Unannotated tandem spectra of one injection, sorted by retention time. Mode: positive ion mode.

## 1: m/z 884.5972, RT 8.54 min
884.5927	100
89.0575	26
313.2757	24
867.5646	20
233.1867	18
177.0571	15
277.2164	13
209.1202	12
285.0825	11
485.1777	11
333.1587	10
516.2745	10
283.1496	10
359.2123	10
271.1690	9
325.1707	9
743.5933	9
738.8515	9

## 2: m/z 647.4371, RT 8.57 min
647.4455	100
133.0886	49
177.1137	33
89.0592	32
535.3145	31
277.2164	31
233.1887	21
303.2202	19
321.2383	17
567.2204	14
221.1428	12
135.0929	12
644.3578	12
279.1544	10
303.3252	10
234.1857	10
598.1498	10
167.0304	9

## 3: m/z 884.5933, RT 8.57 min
884.5892	100
881.5242	21
279.2211	12
314.2758	12
89.0652	12
265.1577	12
306.6962	12
334.8985	12
420.2326	11
600.6584	11
699.4649	11
131.0673	11
283.1326	10
586.1622	10
463.2482	10
122.0572	9
355.1615	9
541.3970	9

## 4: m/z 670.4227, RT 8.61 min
670.4214	100
667.4788	9
287.1447	4
308.1694	4
565.7184	4
597.3266	4
127.0353	4
375.1956	4
243.1154	3
419.2230	3
435.2524	3
119.0837	3
345.2014	3
668.1877	3
658.3054	3
508.9831	3
211.0664	3
362.0240	3

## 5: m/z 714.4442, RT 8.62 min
714.4465	100
117.0864	8
171.0609	7
391.1946	7
375.1990	6
243.1368	6
235.1991	5
177.0108	5
642.3693	5
711.4908	5
253.2521	5
479.2436	5
419.2350	4
710.5079	4
553.2426	4
641.3512	4
478.7953	3
615.3618	3

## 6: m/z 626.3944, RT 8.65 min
626.3926	100
623.2506	37
624.2505	16
605.2368	10
545.2200	9
546.2215	7
419.2258	6
287.1413	5
489.1852	5
155.0666	4
500.2151	4
573.2125	4
529.2208	4
391.1861	4
447.1862	4
490.2053	4
533.1703	4
490.2455	4

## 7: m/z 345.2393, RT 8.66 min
345.2379	100
224.8943	15
343.1825	15
81.0691	11
283.1779	10
160.0545	9
286.8210	9
177.1160	9
343.6895	8
132.9532	8
278.9145	7
264.0598	7
278.8882	7
343.2175	7
304.8326	7
221.9095	6
303.1082	6
305.2446	5

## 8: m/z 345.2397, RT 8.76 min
345.2402	100
343.1924	13
327.2014	4
223.0571	3
84.9609	2
343.6888	2
321.6735	2
321.1254	2
225.0488	2
276.1645	2
208.0751	2
251.1803	2
149.0078	2
313.2280	2
315.0657	2
207.0564	1
90.0636	1
323.8842	1

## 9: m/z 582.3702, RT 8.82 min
582.3699	100
535.2693	55
536.2776	38
462.2428	8
232.0882	6
579.4355	6
436.5172	5
433.2010	5
259.1197	5
537.2601	5
529.2114	5
448.2187	5
432.2109	5
511.2105	5
243.1144	4
509.2651	4
580.2618	4
262.1036	4

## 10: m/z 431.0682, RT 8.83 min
344.9746	100
415.0365	81
416.0353	54
346.9804	34
417.0423	28
91.0542	26
345.9774	17
284.1885	12
415.2501	12
429.2064	12
327.9625	12
316.1727	11
245.1087	11
428.2278	11
124.0808	10
277.2139	10
375.0876	9
225.0703	9

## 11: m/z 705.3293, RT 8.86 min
608.2629	100
609.2654	59
691.4592	35
277.2140	29
133.0854	28
89.0582	21
233.1913	18
536.2434	17
610.2708	15
535.2360	14
447.2117	13
692.4619	12
475.2095	12
147.0783	10
607.1650	9
551.2637	9
617.2998	8
165.0892	7

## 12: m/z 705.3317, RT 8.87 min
233.1886	100
608.2648	86
277.2162	68
691.4632	50
133.0845	46
609.2644	34
89.0611	34
121.0636	32
147.0799	29
165.0952	24
475.2172	22
703.4747	22
692.4613	21
297.1687	20
536.2436	20
278.2188	16
149.0945	16
131.0694	15

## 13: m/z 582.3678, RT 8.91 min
582.3693	100
579.3484	6
566.7495	5
331.1670	5
534.2314	5
535.2711	5
579.4012	5
380.0264	5
468.2097	4
529.2266	4
521.3037	3
210.1139	3
378.2618	3
245.1158	3
362.9897	3
379.1208	3
451.2276	3
259.1292	3

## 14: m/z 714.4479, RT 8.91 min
714.4459	100
479.2369	6
641.3515	6
171.0627	5
283.0750	3
710.4759	3
418.9738	3
335.1824	3
619.3405	3
243.1139	3
391.2577	3
431.2957	3
452.2311	3
464.1322	3
195.1391	3
711.3848	3
684.8459	3
200.0623	3

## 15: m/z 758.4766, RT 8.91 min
758.4703	100
435.2203	7
754.5132	6
685.3727	4
523.3088	4
756.5414	4
260.2184	4
171.0544	4
436.2191	4
200.0996	3
121.0642	3
162.1017	3
623.3637	3
147.0827	3
480.2609	3
391.1994	3
455.0053	3
259.1163	3

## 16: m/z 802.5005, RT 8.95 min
802.4944	100
798.5457	21
782.5265	7
147.1142	6
145.1394	6
234.1966	6
551.3255	6
641.4462	5
463.2487	5
800.4095	5
159.1192	5
217.1857	5
277.2035	5
391.2053	5
734.4123	4
799.5563	4
83.0505	4
172.0702	4

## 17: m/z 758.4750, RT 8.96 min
758.4763	100
755.5212	9
155.0698	8
479.2468	5
171.0576	5
175.1382	4
391.1941	4
685.3723	4
435.2329	4
600.5703	4
754.5106	3
107.0778	3
156.0663	3
393.1029	3
456.2679	3
199.1392	3
172.9518	3
271.1680	3

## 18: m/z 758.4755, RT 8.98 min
758.4734	100
754.5269	9
532.3153	5
419.2169	5
287.1421	5
331.1736	5
176.0996	4
446.0544	4
199.0915	4
243.1193	4
306.1000	4
188.0616	3
227.1316	3
277.2184	3
756.5072	3
217.0270	3
281.1369	3
686.3685	3

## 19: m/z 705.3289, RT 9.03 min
608.2604	100
89.0592	45
133.0862	45
609.2693	44
233.1891	34
277.2162	33
475.2185	33
121.0642	29
177.1078	28
691.4675	28
535.2311	22
447.2173	20
610.2719	18
165.0892	16
149.0991	13
175.0951	12
692.4974	11
147.0824	11

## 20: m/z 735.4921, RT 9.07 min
133.0823	100
735.4988	94
277.2090	37
647.4468	29
259.2162	26
669.4064	26
269.0180	26
222.1385	24
340.8151	22
733.4346	22
165.0873	22
670.4113	22
283.1770	20
397.1056	20
161.1151	19
646.0765	19
177.1139	18
285.1735	18

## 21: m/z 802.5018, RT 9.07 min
802.4974	100
798.5609	8
799.5427	7
781.5141	7
233.1868	6
419.2119	6
262.1037	5
480.2392	5
762.3953	5
729.4153	5
246.1085	5
798.4844	5
800.2974	4
403.2246	4
177.0923	4
229.0978	4
290.1315	4
347.1698	4

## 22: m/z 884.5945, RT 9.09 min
884.5947	100
233.1906	19
89.0601	12
149.0975	10
353.2162	9
867.5740	8
230.8887	8
135.1245	7
269.1047	7
804.0239	7
881.4739	7
746.7274	7
843.4586	7
147.1304	7
610.2812	7
125.0679	6
293.2255	6
579.8455	6

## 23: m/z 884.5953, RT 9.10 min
884.5976	100
89.0582	17
277.2077	16
233.1915	13
795.0934	8
101.0592	7
397.0675	7
543.3928	7
540.3771	7
537.1532	7
313.2786	6
327.0999	6
577.7977	6
661.1747	6
668.8256	6
677.1499	6
163.1078	6
255.1668	6

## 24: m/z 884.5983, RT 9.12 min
884.5982	100
233.1906	38
147.0821	11
277.2078	10
163.0358	10
708.9264	10
867.5872	10
177.1026	9
603.4890	9
735.4865	8
313.2628	8
603.4032	8
586.2093	8
131.0690	7
91.0521	7
178.1265	7
213.1373	7
188.1200	7

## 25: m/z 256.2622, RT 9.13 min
256.2593	100
220.1326	21
244.1308	18
213.9240	14
195.1379	13
163.0579	12
236.2382	9
239.2486	8
234.1561	6
88.0844	5

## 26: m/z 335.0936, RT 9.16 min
335.0960	100
225.0392	25
83.0489	12
245.2274	10
224.0614	9
299.0641	9
333.1504	9
99.0730	8
227.0422	8
132.9796	7
285.0103	6
98.9746	5
333.1003	5

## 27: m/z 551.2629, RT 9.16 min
549.2523	100
551.2664	73
521.2669	14
478.2458	8
445.2173	8
475.2073	8
507.2382	8
421.2362	7
422.2339	7
494.2607	7
417.2081	7
533.2593	7
301.0872	7
548.3276	7
80.9505	7
391.2041	6
241.0961	6
449.2770	6

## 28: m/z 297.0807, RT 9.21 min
283.0308	100
251.0424	78
266.9985	52
225.0448	39
130.9979	19
224.8485	17
268.0008	17
244.9918	16
153.0584	15
81.0234	15
232.9275	14
227.0233	12
250.9264	12
265.3006	12
284.0246	12
270.9389	10
264.9677	10
286.0151	9

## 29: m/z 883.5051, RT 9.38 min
883.5075	100
520.4052	10
627.2711	10
519.4019	6
314.2805	5
659.3658	5
207.1358	4
89.0596	4
497.3120	4
537.4147	4
538.4235	4
177.1114	4
322.0898	3
721.4388	3
277.2196	3
173.1009	3
121.0624	3
162.1366	2

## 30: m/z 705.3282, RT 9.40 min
608.2659	100
609.2697	59
691.4627	34
233.1887	27
133.0839	17
549.2557	13
277.2136	11
89.0599	10
475.2169	9
610.2697	8
607.2461	8
147.0792	7
121.0645	7
535.2397	5
447.2222	5
87.0412	5
177.1273	5
165.0856	5

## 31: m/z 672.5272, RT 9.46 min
669.4185	100
670.4221	38
672.5211	16
655.5005	6

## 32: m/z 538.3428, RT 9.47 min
538.3419	100
425.2063	7
287.1476	7
171.0607	6
218.0764	6
406.2576	5
133.0827	5
364.1185	5
466.2684	5
188.0689	4
304.1308	4
371.0936	4
523.9917	4
400.2917	4
536.3926	4
202.0803	4
299.1622	4
444.2114	4

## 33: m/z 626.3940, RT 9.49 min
626.3942	100
611.4697	18
199.0925	11
612.4854	7
623.4459	6
539.2526	6
171.0597	6
391.1913	5
565.2421	5
538.2562	5
127.0375	5
221.1429	5
452.2368	5
85.0995	4
420.2314	4
466.2302	4
133.0849	4
122.0665	4

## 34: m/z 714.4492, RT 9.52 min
714.4494	100
463.2493	11
711.4996	8
287.1445	5
227.1287	5
188.0644	5
157.0834	4
259.1164	4
641.3616	4
711.4329	4
694.5707	3
277.2130	3
712.8904	3
265.1719	3
199.0958	3
229.1023	3
157.0175	3
243.1091	3

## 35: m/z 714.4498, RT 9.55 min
714.4472	100
243.1199	4
234.1997	4
287.1385	3
277.2178	3
710.5007	3
642.3597	3
464.2891	2
376.1999	2
479.2330	2
215.0737	2
273.1341	2
414.1714	2
712.5125	2
216.0926	2
271.1097	2
301.1579	2
464.2472	2

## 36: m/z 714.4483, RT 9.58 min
714.4468	100
375.1980	12
243.1197	8
711.4957	8
155.0797	5
227.1200	5
641.3459	5
710.4896	5
391.1988	4
435.2275	4
479.2461	4
481.0031	4
246.1049	4
712.3033	4
287.1388	4
303.1408	3
362.7273	3
134.0700	3

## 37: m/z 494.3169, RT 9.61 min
494.3163	100
479.3945	33
480.3978	6
283.1810	4
89.0586	4
133.0869	4
489.3095	3
433.2403	3
177.1162	3
323.7246	3
243.1185	3
121.0645	3
183.0649	2
311.7003	2
487.3247	2
321.1341	2
312.1949	2
467.7870	2

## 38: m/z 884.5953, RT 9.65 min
884.5909	100
277.2109	16
867.5739	10
133.0852	8
259.1998	7
191.1029	6
215.1028	6
669.4182	6
200.0968	6
117.0915	5
270.1122	5
149.1013	5
281.1753	5
497.2802	5
131.0490	5
469.1676	5
881.5734	5
147.0818	5

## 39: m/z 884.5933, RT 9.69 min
884.5924	100
277.2198	19
868.5587	15
177.1115	13
149.0966	10
159.1058	10
732.6444	10
556.2303	10
870.5742	10
121.0635	9
165.0884	9
148.0557	9
166.0919	9
863.4885	9
315.0505	9
442.1784	9
255.1531	8
847.4988	8

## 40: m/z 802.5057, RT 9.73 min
802.4960	100
523.2877	7
565.3618	7
155.0712	6
627.6930	6
246.1101	6
334.1751	6
155.1122	6
171.0546	6
476.1629	6
731.9577	6
744.4371	5
798.4794	5
310.1976	5
185.0839	5
277.2134	5
351.1745	5
357.2087	5

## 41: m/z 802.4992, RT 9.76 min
802.4987	100
798.5507	10
729.3991	7
306.1228	5
347.1701	5
463.2511	5
567.2844	5
577.0402	4
262.1017	4
188.0447	4
93.0677	4
474.2938	4
493.2703	4
218.0683	4
229.1520	4
345.7527	3
121.0642	3
300.9871	3

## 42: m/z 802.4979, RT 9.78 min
802.5006	100
463.2496	10
798.5445	7
121.0600	5
523.2709	5
551.3089	5
567.2885	5
799.5764	4
215.0920	4
799.5387	4
303.1337	3
778.8361	3
167.0739	3
233.1973	3
519.3979	3
135.0974	3
199.0884	3
781.5367	3

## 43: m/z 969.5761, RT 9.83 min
969.5801	100
508.4125	13
313.2679	8
497.3161	6
314.2828	6
807.5306	6
277.2133	5
467.3663	5
808.5453	5
894.7212	4
85.0242	4
659.3626	4
123.1155	4
512.4185	4
349.2622	4
350.2385	4
367.2523	3
551.2772	3

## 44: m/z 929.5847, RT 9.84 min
507.4059	100
269.1747	39
313.2771	34
413.2043	24
651.4396	23
314.2845	19
669.4557	19
414.2188	15
508.4030	15
749.4765	13
81.0357	12
570.4656	12
213.1478	12
233.1861	12
508.3737	12
587.4728	12
605.4645	11
191.1506	11

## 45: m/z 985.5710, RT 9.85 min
985.5644	100
899.4958	27
900.5066	27
349.2347	19
659.3639	18
347.0908	18
589.4642	13
619.2433	12
731.3862	10
405.1375	10
491.4131	9
350.2477	9
363.0901	9
536.1688	8
313.2654	8
291.1964	8
563.2020	8
463.1388	7

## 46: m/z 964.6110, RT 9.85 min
313.2697	100
507.4023	67
467.3698	63
349.2368	60
605.4845	51
587.4679	39
606.4883	35
229.1442	32
508.4081	31
588.4789	31
621.4717	28
314.2777	26
275.2003	26
239.2372	23
350.2403	21
109.0995	19
491.4025	19
367.2493	16

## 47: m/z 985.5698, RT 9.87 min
985.5683	100
899.5018	38
349.2350	23
313.2750	15
643.2535	15
547.2219	15
732.4063	14
659.3617	14
731.3792	13
606.4794	12
832.4521	12
239.2471	12
314.2758	12
347.0864	12
857.4968	12
675.3240	11
900.4785	11
117.0691	11

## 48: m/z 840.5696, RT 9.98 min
840.5711	100
233.1865	44
277.2092	28
824.5409	14
89.0565	13
823.5225	12
717.4382	11
121.0574	10
278.2227	9
131.0675	8
177.1081	8
165.0736	8
234.1934	8
757.4708	8
133.0810	7
259.2073	7
460.2874	7
515.3693	7

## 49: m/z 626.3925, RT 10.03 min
626.3961	100
623.2844	55
624.2861	39
559.2277	12
531.2363	8
477.2347	7
605.2712	7
475.2144	6
550.2551	6
287.1458	6
549.2491	6
623.4702	6
407.2255	5
485.2533	4
551.2946	4
447.1825	4
171.0591	4
232.1304	4

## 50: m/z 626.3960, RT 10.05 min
626.3942	100
623.2854	84
624.2900	41
531.2390	7
623.4409	6
605.2729	5
606.2823	5
477.2264	5
551.2632	4
559.2347	4
461.2089	4
462.2054	4
460.2234	3
199.0954	3
347.1737	3
407.2202	3
503.2375	3
605.4224	3

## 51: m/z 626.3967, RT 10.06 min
626.3964	100
623.2897	49
624.2894	28
531.2362	6
624.4551	6
623.4506	6
605.2766	5
215.0859	4
623.3895	4
486.2085	4
347.1652	4
462.2063	3
606.2761	3
476.2140	3
199.0908	3
477.2208	3
315.1731	3
233.1892	3

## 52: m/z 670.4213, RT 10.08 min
670.4218	100
667.4560	7
666.4678	6
177.1175	5
597.3282	5
419.2245	4
557.2899	3
127.0337	3
435.2211	3
668.4102	3
243.1329	3
331.1653	2
667.9659	2
232.0919	2
246.1057	2
279.0759	2
101.0575	2
271.1525	2

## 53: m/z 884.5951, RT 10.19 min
884.5969	100
233.1881	23
89.0592	14
867.5753	14
147.0796	10
277.2168	10
801.4976	7
868.5912	7
519.3022	5
828.4918	5
220.1208	5
154.1182	5
405.2523	5
226.9540	5
341.3005	5
270.0236	4
321.2461	4
620.9851	4

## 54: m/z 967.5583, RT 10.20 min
967.5638	100
604.4614	21
292.1953	18
223.1308	16
603.4752	16
607.4680	16
314.2708	12
497.3132	11
751.5373	11
351.2498	10
246.0331	9
635.3758	9
589.5081	8
965.1021	8
261.2276	8
396.2878	8
698.1418	8
507.3950	7

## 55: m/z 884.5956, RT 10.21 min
884.5911	100
867.5676	23
133.0843	17
165.0924	16
121.0591	14
233.1935	14
89.0546	12
259.2050	12
177.1115	8
429.3025	8
232.1779	7
277.2080	7
222.1502	7
287.1469	7
271.1558	7
235.2027	6
178.1250	6
659.4645	6

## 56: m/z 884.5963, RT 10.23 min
884.6007	100
233.1874	20
277.2152	8
867.5784	8
175.0942	7
186.9824	6
115.0785	6
817.4501	5
150.0704	5
868.5782	5
137.0893	5
388.2626	5
487.2288	5
183.1521	4
464.8162	4
595.2808	4
867.7178	4
122.0675	4

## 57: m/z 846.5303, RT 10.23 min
846.5286	100
843.5836	14
227.9256	10
825.5467	10
714.4644	9
807.9954	9
243.1211	9
271.1561	9
507.2697	9
842.5395	9
331.1736	8
842.5931	7
155.0567	6
91.0636	6
183.0966	6
375.1941	6
773.4380	6
808.8260	6

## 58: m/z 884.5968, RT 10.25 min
884.5980	100
89.0602	13
233.1942	12
867.5747	9
547.4306	8
147.0805	8
535.2238	8
306.8647	8
121.0620	7
209.1164	7
374.1193	7
882.5509	7
87.0412	6
868.5570	6
724.2740	6
117.0703	6
109.0999	6
215.1027	6

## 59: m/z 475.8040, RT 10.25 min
133.0846	100
121.0645	66
464.8127	49
411.2201	48
473.3293	47
467.2990	46
113.1315	44
465.3235	38
177.1119	36
419.2408	34
89.0615	33
361.2171	31
475.8013	31
195.0302	30
233.1821	30
107.9696	26
315.0782	26
257.8302	26

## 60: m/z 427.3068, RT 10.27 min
315.1783	100
189.1636	19
425.0579	19
89.0599	18
233.1837	17
361.2686	16
413.3005	16
418.1709	16
133.0870	15
417.2201	15
299.1501	14
412.3678	14
425.1967	14
164.9526	13
383.2734	12
331.2991	12
407.3560	11
121.0638	11

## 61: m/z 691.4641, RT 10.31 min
689.3289	100
89.0599	62
691.4700	54
559.1288	35
165.0910	31
177.1108	27
87.0458	24
617.2891	24
688.4064	22
483.2259	18
233.1923	16
355.1317	16
669.4471	15
141.0629	15
277.2162	15
121.0623	14
465.2780	14
561.2101	14

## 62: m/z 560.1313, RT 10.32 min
560.1311	100
373.0935	11
374.0955	8
447.2537	6
233.1898	6
225.0422	5
224.0625	5
225.0586	5
227.0423	5
301.0552	5
89.0564	5
376.0914	4
134.0866	4
133.0848	4
448.2630	4
300.0618	4
321.2453	4
299.0705	3

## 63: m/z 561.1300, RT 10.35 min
559.1291	100
561.1243	25
559.3839	24
133.0875	8
277.2125	7
177.1113	7
447.2587	6
559.2065	5
253.1419	4
165.0885	4
221.1402	4
471.3255	3
89.0612	3
163.1116	3
209.1193	3
299.0694	2
536.7786	2
132.1033	2

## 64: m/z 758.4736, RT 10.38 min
758.4752	100
523.2738	7
754.5144	7
685.3701	5
133.0826	4
183.0997	4
243.1153	4
419.2120	4
507.2673	4
234.1897	4
315.1733	4
188.0614	3
479.2492	3
756.4719	3
686.3834	3
435.2172	3
466.5715	3
127.0346	3

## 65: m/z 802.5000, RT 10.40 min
802.4995	100
798.5619	10
799.5551	6
199.0963	5
89.0607	5
287.1435	4
730.4075	3
222.1469	3
781.5285	3
785.2183	3
321.1759	3
188.0694	3
375.1815	3
119.0501	3
289.8752	3
207.1362	3
723.4086	3
229.1423	2

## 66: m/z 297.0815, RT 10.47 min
283.0305	100
225.0415	59
281.0512	49
266.9970	41
267.9978	26
227.0214	23
285.0166	19
265.0179	19
209.0097	12
284.0320	12
223.0220	8
268.9865	8
267.0826	8
282.0544	8
248.9864	7
194.9985	7
287.0047	7
207.0309	6

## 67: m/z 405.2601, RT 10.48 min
405.2592	100
225.0412	19
223.0611	15
299.0593	15
224.0648	9
297.0805	9
301.0531	4
227.0418	3
266.9937	3
208.0334	3
281.0527	3
298.0782	2
300.0689	2
226.0305	2
293.1319	2
209.0253	1
226.0596	1
208.9963	1

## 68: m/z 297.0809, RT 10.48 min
225.0410	100
283.0277	99
266.9991	84
284.0328	54
281.0481	49
227.0382	46
223.0256	34
209.0124	32
265.0164	27
230.9937	22
282.7791	16
250.9670	15
266.0167	15
264.9891	14
257.2394	13
268.9937	13
207.9837	13
253.9616	13

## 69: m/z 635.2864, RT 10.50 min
635.2866	100
575.2676	32
607.2943	17
576.2697	11
474.2095	9
447.2208	8
446.2123	8
475.2036	7
417.2054	7
420.2366	7
459.2110	6
548.2772	6
608.2995	6
431.1879	6
418.1838	6
473.1934	5
517.2292	5
547.2675	5

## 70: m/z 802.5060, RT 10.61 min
802.5014	100
234.1935	12
798.5448	11
799.4982	7
233.1923	6
359.2229	6
259.2023	6
391.1968	5
551.2944	5
781.5618	5
205.0798	4
156.0074	4
729.4054	4
243.1237	4
331.1658	4
171.0618	4
448.9896	4
259.1132	4

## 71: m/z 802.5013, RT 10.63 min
802.5010	100
798.5590	14
287.1461	6
463.2516	6
315.1783	6
188.0640	4
263.1573	4
465.2469	4
799.5369	4
436.2219	4
419.2216	4
731.4179	3
335.2209	3
728.3403	3
163.0773	3
596.3154	3
669.4075	3
177.1124	3

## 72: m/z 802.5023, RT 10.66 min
802.4995	100
798.5523	9
799.5313	6
551.2943	6
331.1736	5
463.2487	5
799.4394	5
781.5207	4
798.4833	4
199.0940	4
800.5196	4
322.2469	3
349.2542	3
172.0722	3
479.2519	3
155.0820	3
230.1221	3
348.2147	3

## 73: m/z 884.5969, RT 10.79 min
884.5938	100
277.2140	29
89.0576	18
147.0777	15
121.0633	13
165.0911	12
868.5809	11
233.1904	9
313.9303	9
133.0835	8
343.2122	8
654.2312	7
217.1066	7
278.2184	7
612.2886	7
79.0561	7
867.5783	7
88.0484	7

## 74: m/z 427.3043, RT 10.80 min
315.1729	100
165.0890	38
89.0592	35
277.2190	29
316.1850	20
262.1278	15
385.2411	13
133.0837	12
287.9115	12
271.1562	11
365.2790	11
157.0797	10
359.2292	10
121.0643	10
362.9868	10
294.0674	9
207.0510	9
321.2297	9

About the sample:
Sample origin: Citrus sinensis
Acquired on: maXis 4G
Study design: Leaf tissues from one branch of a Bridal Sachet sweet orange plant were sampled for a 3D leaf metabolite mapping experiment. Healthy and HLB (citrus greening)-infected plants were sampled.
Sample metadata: extract: ethanol (100%); material: leaf
Study: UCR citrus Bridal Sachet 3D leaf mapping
